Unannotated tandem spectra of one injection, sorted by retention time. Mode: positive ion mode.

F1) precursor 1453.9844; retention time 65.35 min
325.273	219
562.341	217
600.657	298
601.640	614
602.639	471
679.568	495
686.596	354
700.941	347
735.635	229
769.753	222
799.616	276
815.204	307
849.528	240
851.676	597
852.493	215
853.397	235
875.754	668
877.692	318
878.566	443
879.524	400
933.770	415
946.577	599
1084.458	289
1170.771	291
1189.748	236
1216.714	435
1227.869	298
1321.898	242
1340.979	338
1396.483	421
1407.714	269
1410.129	524
1417.375	345
1435.151	999
1435.979	812
1436.596	289

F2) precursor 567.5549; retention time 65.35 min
133.011	104
304.017	264
354.966	121
399.362	183
450.981	172
455.308	194
476.425	180
495.406	364
511.351	999
512.410	605
521.336	234
524.560	153
549.546	565
550.610	324
551.451	239
565.194	501

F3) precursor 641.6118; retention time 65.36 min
149.107	198
175.192	206
193.205	232
201.010	156
203.129	203
227.162	66
231.077	89
255.270	112
263.229	175
274.970	127
277.270	96
297.305	523
309.379	501
317.367	200
331.030	239
373.295	368
409.886	92
473.551	110
491.750	108
521.639	247
543.556	94
597.692	695
604.830	121
623.494	999

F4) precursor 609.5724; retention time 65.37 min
95.084	285
96.088	114
97.100	179
98.103	65
109.100	170
110.103	83
111.116	105
112.119	33
123.115	108
124.119	52
125.131	31
132.125	11
133.081	11
137.131	65
137.891	11
138.134	31
145.013	11
146.859	11
151.146	14
220.058	10
239.233	12
249.253	16
250.256	26
267.267	29
267.988	11
268.267	61
269.272	10
274.337	11
295.354	10
313.267	11
326.153	12
415.719	11
443.929	11
519.618	12
605.550	14
609.564	999

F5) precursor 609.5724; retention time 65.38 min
137.079	15
138.102	17
239.295	26
249.242	16
250.273	21
267.318	106
281.135	34
285.270	18
313.256	237
313.892	16
339.352	51
341.392	43
355.085	379
367.333	110
371.059	18
497.447	13
535.687	16
553.278	109
581.727	15
591.659	999
592.411	67

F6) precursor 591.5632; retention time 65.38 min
93.069	37
95.084	349
97.100	999
99.116	34
107.084	37
109.100	278
111.116	509
113.131	21
121.100	94
123.115	137
125.094	15
125.131	131
135.115	105
137.130	57
139.109	14
139.147	14
149.131	56
151.146	42
163.146	27
165.162	25
176.804	15
239.233	57
247.238	22
265.249	53
275.271	22
293.281	64
297.274	57
323.287	16
335.326	34
351.319	42
378.667	12
402.905	13
430.951	18
455.184	12
541.652	13
591.564	353

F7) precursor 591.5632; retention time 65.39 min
135.049	63
141.119	111
155.023	47
165.020	62
169.125	108
183.203	61
219.207	54
233.204	79
237.243	96
239.301	59
253.189	45
257.202	69
261.222	49
265.193	91
275.283	59
277.206	47
281.234	283
289.249	57
291.333	55
293.338	55
297.335	149
307.240	173
309.132	196
309.944	61
317.326	428
318.055	61
323.287	56
325.290	49
335.306	771
336.271	81
349.373	55
351.422	59
363.329	45
563.792	59
573.571	111
591.567	999

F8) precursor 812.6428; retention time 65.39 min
95.085	32
97.100	21
109.100	33
111.115	10
120.964	32
121.099	17
124.998	27
135.114	18
146.980	13
149.131	15
184.071	999
185.075	19
207.995	214
247.239	12
265.250	20
292.297	17
339.285	421
349.342	12
367.316	19
376.387	40
390.270	26
395.349	19
421.362	102
423.377	155
449.392	62
474.363	81
605.541	52
627.526	22

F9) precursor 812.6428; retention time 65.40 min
169.108	88
183.997	357
208.078	77
214.087	38
343.780	33
369.405	36
390.389	363
392.367	243
398.400	181
474.438	316
500.586	65
503.431	189
566.782	158
605.814	60
624.842	154
629.815	135
630.696	193
631.761	334
633.090	158
650.748	53
684.998	279
714.763	201
730.464	49
752.751	254
753.739	393
784.523	194
794.866	999

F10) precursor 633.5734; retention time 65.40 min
93.069	58
95.084	717
97.100	404
107.084	52
109.100	479
111.115	191
121.100	155
123.115	269
125.131	52
135.115	151
137.131	137
141.125	17
149.130	81
151.146	52
163.146	32
165.162	34
239.233	71
247.239	22
252.265	122
253.269	72
264.265	924
265.268	606
266.281	26
267.265	34
275.269	34
282.276	188
283.279	112
293.280	75
303.300	36
321.311	125
349.343	18
368.385	26
369.389	19
614.620	17
615.617	44
633.571	999

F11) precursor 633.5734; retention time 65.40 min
135.114	22
137.136	17
149.148	15
177.064	12
179.213	25
211.225	17
219.086	13
221.261	12
223.183	11
237.212	11
239.189	58
247.207	26
249.251	12
252.315	17
264.250	343
265.268	325
267.246	86
275.288	26
282.254	41
283.330	23
293.281	206
295.291	23
303.313	63
321.298	319
331.381	18
341.369	13
349.426	158
377.343	119
405.405	32
541.655	20
559.679	102
577.659	12
603.697	127
614.766	27
615.710	999
616.787	14

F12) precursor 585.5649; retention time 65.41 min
151.053	226
249.138	369
314.013	344
323.121	295
333.016	585
345.306	413
389.465	374
405.330	407
473.474	351
485.314	294
525.369	139
527.551	245
528.700	812
529.415	475
540.976	466
549.496	748
567.569	846
568.524	999
572.228	420
574.103	207

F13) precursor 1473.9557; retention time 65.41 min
91.053	11
93.069	19
95.084	66
97.100	18
107.084	14
109.100	38
121.099	32
123.115	36
133.100	13
135.115	29
137.131	19
149.130	17
163.145	16
175.146	15
176.990	38
195.000	21
245.222	13
256.955	116
263.233	56
265.249	29
274.965	999
337.268	11
575.494	21
593.217	14
599.494	352
601.510	356
611.226	25
625.512	14
627.526	11
873.444	13

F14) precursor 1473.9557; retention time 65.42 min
575.418	22
599.541	391
601.548	384
625.582	18
627.637	11
847.565	31
849.497	58
855.470	45
857.462	52
873.500	999
874.603	54
875.508	959
876.239	38
899.535	65
901.597	32

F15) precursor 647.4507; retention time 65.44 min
189.146	5
291.057	10
329.262	8
347.158	35
385.247	51
403.290	5
441.292	474
442.367	7
479.312	8
535.376	11
591.456	165
592.410	6
647.449	999

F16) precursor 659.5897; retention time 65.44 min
93.069	54
95.084	362
97.100	220
107.084	74
109.100	264
111.115	119
119.084	65
121.100	241
123.115	130
133.099	87
135.115	200
137.131	67
149.130	96
163.146	64
189.161	65
191.177	54
203.177	247
217.192	214
231.207	56
264.265	292
265.267	173
280.296	133
281.299	78
282.275	66
292.296	999
293.299	731
297.254	187
310.306	211
311.309	140
315.264	881
321.311	69
333.274	68
389.300	156
391.316	58
567.539	78
659.586	907

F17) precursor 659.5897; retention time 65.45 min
203.113	40
217.123	38
231.136	21
247.283	26
264.230	69
265.208	120
292.272	281
293.271	212
297.256	70
299.314	17
303.351	20
310.306	19
311.296	16
315.216	255
317.376	19
319.374	16
321.340	131
333.267	25
347.362	16
349.305	24
359.405	18
371.284	28
375.346	20
377.333	65
389.396	139
391.316	532
395.462	25
567.560	87
575.533	17
585.706	65
603.682	16
628.706	18
629.723	92
640.713	103
641.677	999
642.630	25

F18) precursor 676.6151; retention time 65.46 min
144.071	21
183.984	18
265.163	29
269.326	25
273.282	28
294.223	16
312.353	14
315.288	38
348.275	23
349.140	16
389.381	84
391.414	75
392.431	16
394.429	13
396.350	19
457.510	13
465.408	11
477.756	19
479.330	17
503.508	25
509.593	16
549.615	24
561.890	16
582.090	22
600.341	13
616.685	13
618.521	13
620.443	21
635.261	19
641.531	235
642.386	14
648.580	20
658.650	634
659.614	999
660.308	15
662.204	24

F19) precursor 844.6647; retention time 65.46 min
184.101	999
185.207	161
340.948	68
405.476	80
414.152	48
426.221	52
492.818	39
503.286	38
545.478	54
547.291	29
551.618	149
556.537	52
578.643	45
588.415	30
589.436	97
593.391	298
594.058	56
606.547	62
609.552	37
610.404	37
617.542	42
620.777	43
633.397	96
635.440	99
654.308	89
661.233	35
760.405	40
762.630	162
776.762	47
786.556	132
789.396	28
790.800	38
807.800	73
827.679	135
828.690	110
839.996	46

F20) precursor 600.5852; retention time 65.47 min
91.053	126
93.069	355
94.072	84
95.084	999
96.088	215
97.064	51
97.100	107
105.069	162
107.084	262
108.087	71
109.100	487
110.103	101
111.079	49
119.084	129
120.088	48
121.100	259
122.103	56
123.115	257
124.119	87
133.099	180
134.102	61
135.115	208
136.118	68
137.131	95
138.132	39
147.114	80
148.119	40
149.131	80
161.129	89
162.807	42
163.146	69
216.991	42
250.249	110
263.231	57
530.124	42
558.929	40

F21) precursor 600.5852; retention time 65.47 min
131.099	96
146.058	67
147.131	201
148.107	128
152.913	119
159.037	76
163.180	116
170.089	89
172.089	64
175.199	187
177.108	125
187.066	171
192.137	119
204.159	117
218.255	75
221.159	129
235.289	198
243.177	53
247.271	75
249.271	138
263.305	860
264.260	355
265.222	999
319.390	780
320.313	271
321.211	430
339.337	187
385.105	62
427.296	78
526.587	72
527.526	295
541.210	72
542.057	83
565.624	84
582.432	107
583.483	296

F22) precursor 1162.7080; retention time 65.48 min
283.110	109
387.951	97
390.076	455
479.410	321
499.419	535
530.450	180
561.476	135
579.324	320
589.603	182
592.455	182
615.559	119
642.630	92
649.800	220
690.752	204
695.754	238
714.593	199
763.734	132
812.572	262
840.236	241
856.011	101
858.701	138
859.861	352
866.853	161
877.657	110
878.926	117
966.776	345
978.055	505
980.084	323
1006.611	111
1117.103	259
1118.292	282
1131.577	145
1145.071	999
1146.053	805
1148.625	127
1160.875	393

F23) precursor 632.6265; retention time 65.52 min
252.265	126
264.265	999
282.276	196
292.296	84
310.306	15
368.384	27
614.614	19

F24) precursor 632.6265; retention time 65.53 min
252.296	20
264.231	672
265.166	15
282.302	62
292.266	53
368.388	44
602.651	199
614.641	999
615.475	11
632.618	142

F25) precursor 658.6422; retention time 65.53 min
95.085	16
109.100	13
121.100	16
135.115	16
252.266	107
264.265	856
280.297	115
282.276	162
292.296	999
310.306	175
640.630	27
658.647	11

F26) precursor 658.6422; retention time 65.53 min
264.267	267
282.281	22
292.280	370
310.304	34
394.456	12
436.408	11
628.691	142
640.677	999
641.517	26

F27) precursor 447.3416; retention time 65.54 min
215.225	190
263.271	133
333.031	119
349.391	173
388.476	172
389.432	195
397.739	146
429.357	999
430.293	276
431.108	272
439.054	122

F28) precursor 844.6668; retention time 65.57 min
183.999	999
194.152	26
404.395	51
452.903	25
502.681	20
506.417	18
518.328	11
521.227	71
524.538	38
545.295	24
553.304	16
561.610	59
572.682	25
573.612	33
589.623	32
604.897	30
637.039	23
647.315	11
720.740	25
785.696	223
786.903	72
787.838	34
808.092	30
826.483	59
828.001	14

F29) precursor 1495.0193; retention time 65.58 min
707.613	142
718.841	154
719.750	196
720.765	999
721.759	288
745.769	164
746.743	359
747.694	763
748.798	406
749.796	210
761.722	257
762.772	298
774.721	161
775.803	125
777.720	280
782.831	154
789.647	130
833.790	184
848.464	148
875.386	150
877.993	126
879.571	175
893.599	379
895.575	478
896.638	131
897.520	372
902.466	308
904.796	328
1099.837	129
1394.104	135
1404.108	124
1408.105	170
1435.351	134
1436.222	179
1460.604	287
1476.934	744

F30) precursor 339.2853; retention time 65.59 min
91.053	7
93.069	120
95.084	368
97.064	57
97.100	269
99.079	19
101.059	7
107.084	109
109.100	237
111.079	52
111.115	89
113.095	11
115.074	6
121.100	294
123.115	92
125.094	45
125.131	8
127.111	6
135.115	247
137.131	37
139.110	41
147.114	7
149.131	129
151.146	26
153.125	32
163.146	51
165.161	20
167.141	13
177.162	24
179.176	7
181.154	6
191.176	16
205.192	9
247.239	61
265.249	61
339.285	999

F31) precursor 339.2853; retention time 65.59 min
107.113	46
109.054	166
111.131	82
121.132	193
123.079	76
125.152	46
129.013	26
135.118	200
137.126	96
143.179	32
149.133	153
151.181	112
153.104	93
157.091	32
161.181	13
163.194	87
165.180	77
169.180	41
179.134	63
185.097	40
191.150	34
193.182	16
195.202	74
198.943	16
201.212	16
205.231	62
223.210	20
235.243	30
247.251	545
249.203	15
263.261	58
265.310	999
266.289	43
283.294	71
321.321	190
339.283	398

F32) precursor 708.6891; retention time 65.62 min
145.118	74
219.203	90
223.182	330
311.388	896
365.110	230
369.371	160
405.452	115
410.304	250
423.274	249
427.345	706
439.249	142
468.504	330
469.871	296
485.280	135
563.458	301
565.657	866
566.512	613
580.561	179
581.608	187
582.523	999
583.924	68
585.639	384
589.372	71
614.884	158
633.343	149
653.597	93
667.336	252
673.530	298
676.613	237
690.679	726
691.716	956
692.373	858
693.444	404
697.818	104

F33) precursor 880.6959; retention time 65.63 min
183.985	999
185.054	256
186.064	48
492.472	14
515.377	21
593.432	26
594.585	38
597.455	19
598.715	14
607.562	18
643.574	16
695.689	12
697.655	33
739.791	151
788.484	13
793.451	22
820.666	23
821.747	158
822.646	22
837.745	18
844.759	13
846.001	16
852.652	12
862.795	51
863.821	22

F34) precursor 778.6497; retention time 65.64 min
184.033	999
185.008	307
186.021	136
387.352	31
389.452	11
392.372	33
540.435	14
593.788	21
637.600	17
654.740	233
718.707	14
743.626	17
760.716	28
761.663	11

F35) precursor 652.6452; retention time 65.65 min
133.084	187
161.175	105
163.147	105
264.263	188
265.267	240
284.292	265
297.273	251
311.290	177
341.236	88
365.889	98
368.385	121
579.584	93
634.641	999

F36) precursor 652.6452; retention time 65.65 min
232.157	22
264.131	13
298.043	12
311.324	18
342.385	12
351.280	31
356.374	32
409.696	10
437.357	16
444.289	14
445.371	31
446.476	19
448.420	13
462.141	23
507.084	56
518.471	29
580.163	19
594.461	24
596.576	24
597.322	25
611.701	25
616.781	21
617.566	33
625.546	22
634.724	999
635.553	185
638.295	11
640.156	14

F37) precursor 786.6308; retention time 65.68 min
165.994	11
179.944	20
184.044	999
184.917	37
277.197	14
290.880	15
339.418	15
392.483	400
395.403	152
447.829	67
448.461	121
460.112	16
461.362	16
474.677	65
504.590	49
601.737	36
603.769	44
632.604	17
675.435	28
687.043	23
727.861	76
728.926	16
754.413	35
758.774	32
768.786	202
771.457	27
775.302	29

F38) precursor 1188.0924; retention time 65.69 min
321.262	38
389.029	32
390.052	72
478.495	118
504.381	49
544.050	72
561.720	90
585.644	71
593.722	70
613.652	223
694.577	129
699.575	195
712.707	135
734.684	97
764.627	58
770.631	108
820.989	67
867.993	130
894.196	174
902.160	63
918.894	145
922.967	126
944.791	110
951.637	410
955.993	38
1054.243	75
1092.064	122
1095.502	128
1113.368	69
1126.175	156
1128.231	170
1132.504	213
1154.474	117
1170.096	999
1170.948	256

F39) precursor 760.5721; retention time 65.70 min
184.094	999
185.148	34
238.143	14
352.965	12
369.303	33
371.109	20
422.289	70
449.534	39
496.289	16
497.186	18
504.582	34
509.329	31
514.823	15
529.966	11
537.674	23
550.677	41
551.376	13
565.238	54
619.658	35
648.117	43
659.769	41
663.588	26
677.510	31
700.691	35
705.376	16
706.587	22
712.650	40
736.182	30
742.212	180
743.110	22

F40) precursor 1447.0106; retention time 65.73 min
574.532	314
601.728	140
603.715	197
799.638	121
825.622	270
827.774	137
828.618	259
842.438	140
845.678	129
846.466	287
847.468	111
853.644	811
854.482	589
860.656	186
870.871	137
871.582	999
872.674	959
873.569	248
874.615	322
879.576	292
880.511	175
882.481	252
886.820	173
887.557	121
897.328	221
898.552	353
899.613	153
1120.081	155
1193.120	129
1276.304	220
1285.908	152
1291.799	202
1387.302	117
1429.520	191
1430.298	204
1438.708	130

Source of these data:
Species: Homo sapiens
Mass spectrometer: LTQ Orbitrap Velos
Method: lipidomics LC-MS/MS, positive mode, C18 column, LTQ Orbitrap Velos
Strain: Calu-3
Material: cultured lung cells, lipid extract
Time: 7 h
Extract: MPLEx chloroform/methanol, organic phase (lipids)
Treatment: pandemic H1N1 influenza virus (Cal04)
Title: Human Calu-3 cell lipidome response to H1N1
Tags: omics, lipidomics, H7N9
MassIVE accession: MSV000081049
